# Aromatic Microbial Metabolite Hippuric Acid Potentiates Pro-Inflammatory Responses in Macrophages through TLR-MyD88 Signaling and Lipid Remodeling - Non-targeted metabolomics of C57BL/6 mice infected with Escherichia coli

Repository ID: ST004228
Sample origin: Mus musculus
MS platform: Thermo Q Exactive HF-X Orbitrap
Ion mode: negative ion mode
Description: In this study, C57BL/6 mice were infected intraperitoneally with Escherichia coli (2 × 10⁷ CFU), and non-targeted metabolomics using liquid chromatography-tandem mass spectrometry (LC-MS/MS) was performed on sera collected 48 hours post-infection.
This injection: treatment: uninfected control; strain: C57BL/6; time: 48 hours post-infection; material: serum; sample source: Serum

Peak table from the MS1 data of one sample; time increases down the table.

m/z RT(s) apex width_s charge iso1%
138.0197 10 2.6e6 8 - -
219.1756 13 4.0e6 8 - -
121.0295 14 2.0e6 7 - -
194.9059 14 5.5e5 14 - -
87.0452 16 1.6e6 16 - -
219.1756 18 4.1e6 10 - -
91.0221 18 2.3e6 9 - -
85.0295 18 6.9e5 10 - -
213.0155 19 4.0e5 32 - -
115.0764 20 2.0e6 9 - -
75.0088 20 1.8e6 7 - -
121.0295 21 2.0e6 7 - -
163.1129 21 8.9e5 7 - -
112.9856 22 2.7e6 6 - -
101.0608 22 1.6e6 10 - -
84.0091 24 1.5e6 10 - -
116.9285 24 7.9e5 23 - -
73.0295 26 8.8e5 9 - -
87.0452 27 1.5e6 19 - -
89.0245 27 9.3e5 24 - -
138.0197 28 2.8e6 18 - -
121.0295 28 2.1e6 16 - -
101.0608 28 1.5e6 7 - -
84.0091 28 1.5e6 8 - -
115.0764 29 2.1e6 16 - -
163.1129 29 9.0e5 6 - -
85.0295 32 6.5e5 10 - -
73.0295 33 9.5e5 9 - -
75.0088 34 1.8e6 16 - -
101.0608 35 1.6e6 9 - -
194.9059 35 4.7e5 44 - -
143.1077 37 2.7e6 13 - -
91.0221 37 2.3e6 16 - -
84.0091 37 1.6e6 53 - -
112.9856 39 2.8e6 17 - -
76.9701 39 6.0e5 11 - -
96.9601 39 3.5e5 5 - -
89.0244 42 1.0e6 10 - -
112.9856 45 2.8e6 14 - -
138.0197 45 2.7e6 24 - -
115.0764 45 2.0e6 18 - -
85.0295 45 7.1e5 29 - -
143.1077 47 2.5e6 18 - -
73.0295 47 8.9e5 11 - -
163.1129 47 8.7e5 10 - -
213.0154 47 3.4e5 11 - -
163.1129 53 8.5e5 9 - -
89.0244 55 8.6e5 6 - -
121.0295 56 2.1e6 16 - -
116.9285 57 5.6e5 6 - -
121.0295 61 2.2e6 8 - -
89.0244 61 8.7e5 7 - -
163.1129 63 1.0e6 61 - -
115.0764 64 2.1e6 6 - -
172.9579 65 6.3e5 13 - -
87.0452 66 1.6e6 35 - -
95.9802 66 5.6e5 36 - -
309.0163 69 1.7e6 8 2 24
308.0176 69 1.2e6 7 - -
310.0148 69 9.0e5 8 - -
325.9968 69 5.8e5 9 2 26
326.9953 69 4.3e5 7 - -
324.9980 69 3.4e5 8 - -
291.0369 69 2.3e5 7 - -
286.1941 72 4.0e5 3 - -
326.6883 72 3.0e5 3 - -
281.7505 72 3.0e5 5 - -
280.2407 73 4.0e6 6 2 40
279.7350 73 3.8e6 7 - -
264.2097 73 3.7e6 7 2 40
557.4584 73 3.4e6 8 1 43
289.2463 73 3.0e6 7 2 36
302.2254 73 2.1e6 6 2 42
475.3797 73 1.4e6 10 1 46
286.2227 73 1.4e6 7 - -
561.4897 73 1.3e6 11 - -
531.4427 73 1.3e6 10 - -
529.4269 73 1.3e6 6 1 47
555.4427 73 1.2e6 7 1 42
498.9311 73 1.2e6 6 - -
268.2410 73 1.2e6 8 - -
535.4741 73 1.1e6 11 - -
276.2097 73 1.1e6 8 2 50
261.1864 73 8.1e5 10 - -
288.2098 73 7.0e5 7 - -
551.4691 73 6.6e5 8 - -
605.4587 73 5.7e5 5 - -
290.6884 73 5.0e5 5 - -
303.7348 73 4.9e5 6 - -
304.7041 73 4.6e5 5 - -
579.4429 73 4.5e5 7 - -
479.3203 73 4.4e5 5 - -
549.3960 73 4.3e5 5 - -
553.4269 73 3.8e5 5 - -
287.2305 74 4.1e6 7 2 37
224.1784 74 4.0e6 9 2 34
238.1941 74 3.6e6 8 2 42
236.1783 74 3.2e6 9 2 34
237.1863 74 3.1e6 10 - -
252.2098 74 2.7e6 7 2 40
559.4741 74 2.6e6 9 1 47
275.2308 74 2.4e6 8 - -
296.2359 74 2.3e6 6 - -
533.4582 74 2.1e6 8 1 45
263.2019 74 2.0e6 7 - -
477.3955 74 1.7e6 9 - -
261.2148 74 1.6e6 9 - -
501.3955 74 1.6e6 8 1 47
274.1945 74 1.6e6 8 - -
260.2070 74 1.6e6 11 - -
274.2230 74 1.5e6 8 2 52
277.7193 74 1.4e6 11 - -
254.2252 74 1.4e6 7 - -
577.4848 74 1.3e6 8 - -
290.2253 74 1.3e6 7 - -
267.7348 74 1.3e6 9 - -
218.1783 74 1.2e6 9 - -
505.4271 74 1.1e6 8 1 42
258.1916 74 1.1e6 9 - -
262.1940 74 1.1e6 7 - -
259.7010 74 1.0e6 4 - -
575.4691 74 9.8e5 7 1 32
339.2000 74 9.2e5 10 - -
273.2152 74 8.7e5 10 - -
473.2828 74 8.4e5 6 - -
499.3799 74 8.0e5 6 - -
217.1706 74 7.5e5 8 - -
525.3961 74 6.8e5 5 - -
247.1992 74 6.1e5 11 - -
521.3640 74 5.8e5 5 - -
527.4112 74 5.8e5 7 - -
248.1784 74 5.3e5 6 - -
437.3639 74 3.8e5 5 - -
497.3640 74 3.5e5 5 - -
495.3489 74 3.1e5 5 - -
325.1844 75 3.4e6 8 1 23
222.1627 75 2.8e6 8 2 31
311.1688 75 2.4e6 9 - -
235.1706 75 2.2e6 11 - -
449.3640 75 2.0e6 7 1 34
447.3485 75 2.0e6 8 - -
251.7037 75 1.9e6 7 2 46
503.4113 75 1.9e6 9 1 28
445.3328 75 1.9e6 7 - -
473.3639 75 1.8e6 8 - -
289.2176 75 1.5e6 9 2 45
268.2048 75 1.5e6 7 - -
513.2755 75 1.5e6 8 - -
247.1706 75 1.4e6 10 - -
210.1627 75 1.4e6 10 - -
246.1915 75 1.3e6 8 - -
451.3796 75 1.2e6 10 - -
417.3012 75 1.0e6 8 - -
465.3592 75 1.0e6 4 - -
333.2567 75 1.0e6 7 - -
253.7193 75 9.1e5 7 - -
337.3115 75 8.4e5 9 - -
507.4420 75 8.1e5 13 - -
240.2098 75 7.9e5 12 - -
479.4110 75 7.8e5 4 - -
423.3483 75 7.7e5 12 - -
443.3171 75 6.5e5 6 - -
272.2071 75 6.3e5 6 - -
331.2645 76 3.6e6 10 - -
209.1548 76 2.4e6 8 2 23
223.6723 76 2.4e6 8 - -
335.0596 76 2.1e6 7 - -
233.1838 76 2.0e6 8 2 22
311.2957 76 1.9e6 8 - -
355.2644 76 1.8e6 9 - -
212.1784 76 1.3e6 8 - -
448.3518 76 1.1e6 6 - -
519.4059 76 9.7e5 8 - -
857.5207 76 9.6e5 7 - -
425.3642 76 9.5e5 6 - -
463.3436 76 8.8e5 9 - -
562.4925 76 8.3e5 10 - -
245.1837 76 8.2e5 11 - -
297.1529 76 7.6e5 15 - -
536.4773 76 6.4e5 9 - -
218.1602 76 5.5e5 10 - -
295.2642 77 4.0e6 7 1 23
885.5526 77 2.8e6 8 1 56
344.1539 77 2.8e6 8 - -
321.2435 77 2.6e6 8 - -
251.1291 77 2.4e6 9 - -
259.1993 77 2.0e6 8 - -
267.1968 77 2.0e6 10 - -
345.2436 77 1.9e6 9 1 27
419.3172 77 1.8e6 6 - -
208.1470 77 1.8e6 7 - -
231.1680 77 1.8e6 7 - -
70.8175 77 1.7e6 8 - -
391.2858 77 1.7e6 8 - -
70.5638 77 1.6e6 8 - -
70.8169 77 1.5e6 8 - -
232.1759 77 1.4e6 8 2 41
70.0600 77 1.4e6 7 - -
297.2800 77 1.3e6 9 - -
81.8092 77 1.3e6 9 - -
